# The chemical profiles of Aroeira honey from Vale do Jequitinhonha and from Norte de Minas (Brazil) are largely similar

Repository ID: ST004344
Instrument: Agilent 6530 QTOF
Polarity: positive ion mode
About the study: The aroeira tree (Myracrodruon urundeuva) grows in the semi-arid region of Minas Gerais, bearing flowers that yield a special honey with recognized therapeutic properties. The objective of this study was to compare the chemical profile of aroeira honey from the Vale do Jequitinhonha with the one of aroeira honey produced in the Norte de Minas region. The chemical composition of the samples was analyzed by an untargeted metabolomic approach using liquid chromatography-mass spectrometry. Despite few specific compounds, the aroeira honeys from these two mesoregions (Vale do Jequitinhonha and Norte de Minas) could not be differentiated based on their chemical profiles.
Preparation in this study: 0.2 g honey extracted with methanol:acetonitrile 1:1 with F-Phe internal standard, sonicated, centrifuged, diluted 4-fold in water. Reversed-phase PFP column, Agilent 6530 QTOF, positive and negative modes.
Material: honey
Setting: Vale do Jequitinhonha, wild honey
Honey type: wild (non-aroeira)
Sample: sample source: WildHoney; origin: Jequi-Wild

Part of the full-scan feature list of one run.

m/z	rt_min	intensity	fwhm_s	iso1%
325.074	9.20	1.2e3	4	-
382.147	9.20	1.1e3	39	-
152.980	9.20	9.9e2	6	-
143.001	9.20	9.8e2	4	-
219.048	9.20	9.8e2	4	-
259.119	9.20	9.0e2	4	-
373.181	9.21	2.3e3	6	-
280.155	9.21	2.3e3	6	-
127.038	9.21	1.1e3	6	-
142.086	9.21	1.0e3	10	-
204.983	9.21	9.8e2	10	-
144.082	9.21	9.5e2	7	-
141.036	9.23	1.3e3	8	-
286.125	9.23	1.0e3	3	-
257.100	9.24	2.1e3	5	-
128.071	9.24	1.6e3	4	-
105.034	9.24	1.4e3	19	-
427.154	9.24	1.2e3	5	-
109.074	9.25	1.4e3	30	-
194.118	9.25	1.2e3	5	-
391.289	9.25	1.1e3	4	-
311.140	9.25	9.3e2	13	-
225.110	9.25	8.7e2	8	-
201.123	9.25	1.0e3	17	-
431.181	9.25	9.1e2	4	-
216.978	9.26	1.2e3	10	-
345.152	9.26	1.0e3	8	-
267.115	9.27	1.9e3	5	-
255.272	9.27	1.1e3	4	-
349.138	9.27	1.0e3	6	-
114.067	9.27	8.9e2	13	-
322.202	9.28	2.2e3	9	29
463.174	9.28	1.2e3	9	-
427.150	9.28	1.1e3	13	-
313.174	9.28	1.1e3	5	-
119.088	9.28	9.0e2	7	-
411.163	9.29	2.7e3	6	-
319.174	9.29	2.3e3	7	32
441.803	9.29	1.6e3	21	-
216.979	9.29	1.2e3	15	-
473.828	9.29	1.1e3	11	-
417.153	9.30	1.5e3	5	-
170.996	9.30	1.4e3	15	-
123.081	9.30	1.2e3	9	-
289.129	9.31	1.3e3	4	-
140.070	9.31	1.2e3	5	-
215.081	9.31	1.2e3	6	-
167.036	9.31	9.5e2	10	-
152.904	9.32	1.2e3	23	-
351.094	9.33	1.1e3	21	-
391.285	9.34	1.5e3	17	-
349.187	9.34	9.9e2	4	-
287.142	9.34	9.7e2	4	-
209.118	9.35	1.0e3	5	-
405.164	9.35	9.8e2	6	-
188.071	9.36	1.7e3	8	-
347.123	9.36	2.9e3	19	-
217.099	9.36	2.5e3	3	-
169.077	9.36	1.4e3	6	-
171.093	9.36	1.2e3	4	-
138.965	9.36	1.1e3	17	-
286.203	9.37	2.6e3	5	-
143.070	9.37	1.2e3	7	-
135.044	9.37	1.1e3	10	-
425.170	9.37	1.0e3	4	-
186.149	9.38	1.1e3	38	-
141.037	9.38	1.0e3	11	-
123.117	9.38	9.3e2	8	-
158.155	9.39	1.1e3	12	-
463.173	9.40	1.3e3	8	43
124.037	9.40	1.1e3	24	-
373.180	9.40	1.0e3	4	-
137.061	9.40	9.1e2	13	-
139.075	9.41	1.6e3	16	-
308.132	9.41	3.3e3	5	-
371.168	9.41	3.2e3	6	23
371.228	9.41	3.0e3	5	19
388.254	9.41	1.8e3	3	-
284.113	9.41	1.8e3	6	-
309.130	9.41	1.5e3	10	-
167.068	9.41	1.2e3	5	-
446.796	9.41	9.0e2	15	-
265.022	9.42	1.3e3	15	-
211.093	9.42	9.7e2	7	-
304.138	9.42	9.5e2	12	-
442.806	9.42	9.2e2	3	-
284.111	9.43	2.0e3	7	-
282.096	9.43	1.4e3	6	-
365.106	9.43	1.1e3	10	-
382.153	9.43	9.2e2	4	-
315.155	9.44	1.4e3	12	-
124.991	9.44	1.1e3	8	-
221.076	9.45	1.4e3	5	-
201.126	9.45	9.2e2	6	-
115.931	9.45	9.2e2	7	-
369.155	9.45	8.8e2	6	-
307.147	9.45	8.8e2	6	-
407.240	9.46	1.5e3	6	-
305.153	9.46	1.3e3	12	-
417.152	9.46	9.8e2	4	-
441.296	9.46	9.6e2	13	-
217.040	9.47	1.3e3	6	-
283.174	9.47	9.0e2	7	-
243.943	9.47	8.8e2	14	-
111.092	9.47	9.5e2	6	-
209.109	9.47	9.5e2	4	-
431.180	9.47	8.9e2	2	-
244.942	9.48	1.6e3	20	-
382.146	9.48	9.7e2	2	-
407.190	9.49	2.6e3	4	-
463.170	9.49	1.3e3	11	-
349.182	9.49	1.2e3	35	-
207.138	9.50	1.4e3	4	-
399.128	9.50	1.3e3	36	-
411.157	9.50	1.1e3	5	-
245.137	9.50	1.1e3	5	-
170.995	9.50	8.8e2	7	-
431.183	9.51	1.1e3	5	-
257.132	9.51	1.0e3	16	-
204.102	9.52	1.7e3	5	-
309.124	9.52	1.1e3	5	-
443.802	9.52	9.7e2	5	-
186.092	9.52	9.7e2	4	-
175.920	9.52	8.8e2	5	-
133.066	9.52	8.8e2	5	-
122.056	9.52	1.2e3	12	-
311.138	9.52	1.1e3	4	-
217.106	9.52	1.0e3	7	-
216.127	9.53	1.4e3	12	-
349.095	9.53	1.3e3	5	-
179.069	9.53	1.1e3	8	-
221.094	9.54	2.3e3	4	-
188.073	9.54	1.4e3	4	-
265.026	9.54	1.2e3	9	-
174.991	9.54	8.9e2	5	-
128.071	9.55	1.1e3	4	-
347.127	9.56	3.0e3	7	-
267.064	9.56	1.3e3	29	-
239.085	9.56	1.0e3	7	-
151.076	9.56	9.6e2	13	-
135.080	9.56	9.1e2	7	-
285.125	9.57	3.3e3	4	-
105.034	9.57	1.2e3	26	-
120.907	9.57	1.2e3	8	-
279.122	9.58	2.2e3	5	-
111.043	9.58	9.8e2	6	-
321.096	9.58	1.4e3	5	-
315.157	9.58	1.3e3	8	-
109.076	9.58	1.2e3	10	-
411.196	9.59	3.1e3	9	-
264.141	9.59	2.8e3	5	-
120.045	9.59	2.6e3	5	-
190.050	9.59	2.5e3	6	-
195.090	9.59	2.0e3	6	-
112.956	9.59	1.9e3	37	-
273.183	9.59	1.1e3	13	-
265.147	9.59	9.6e2	7	-
209.077	9.60	1.4e3	4	-
421.170	9.60	1.2e3	5	-
122.970	9.60	1.1e3	25	-
100.933	9.61	1.6e3	11	-
188.069	9.61	1.1e3	3	-
135.081	9.61	9.4e2	6	-
414.270	9.62	1.1e3	27	-
349.143	9.62	9.7e2	3	-
201.123	9.63	1.2e3	14	-
214.180	9.63	1.0e3	9	-
139.076	9.63	9.5e2	7	-
319.173	9.63	2.6e3	5	-
137.060	9.63	1.2e3	5	-
209.080	9.63	1.1e3	4	-
425.159	9.64	3.2e3	4	22
123.081	9.64	2.3e3	9	-
207.032	9.64	1.1e3	27	-
119.086	9.64	9.5e2	8	-
410.250	9.64	9.4e2	2	-
131.088	9.64	9.2e2	3	-
171.117	9.64	9.2e2	7	-
123.117	9.65	1.4e3	9	-
153.091	9.65	1.1e3	8	-
234.152	9.65	9.7e2	7	-
146.061	9.65	9.6e2	4	-
471.159	9.65	9.0e2	4	-
133.066	9.65	9.0e2	18	-
441.222	9.66	1.6e3	7	-
167.035	9.66	1.2e3	16	-
351.095	9.66	1.2e3	9	-
158.097	9.67	3.0e3	4	-
276.183	9.67	1.7e3	4	-
147.117	9.67	1.6e3	6	-
364.164	9.67	1.1e3	5	-
179.035	9.68	1.7e3	7	-
267.115	9.68	1.6e3	9	-
188.073	9.68	1.6e3	7	-
201.122	9.68	1.2e3	5	-
263.124	9.68	1.1e3	3	-
334.223	9.68	3.1e3	5	22
333.150	9.69	2.2e3	7	-
181.075	9.69	1.8e3	5	-
489.202	9.69	1.2e3	5	-
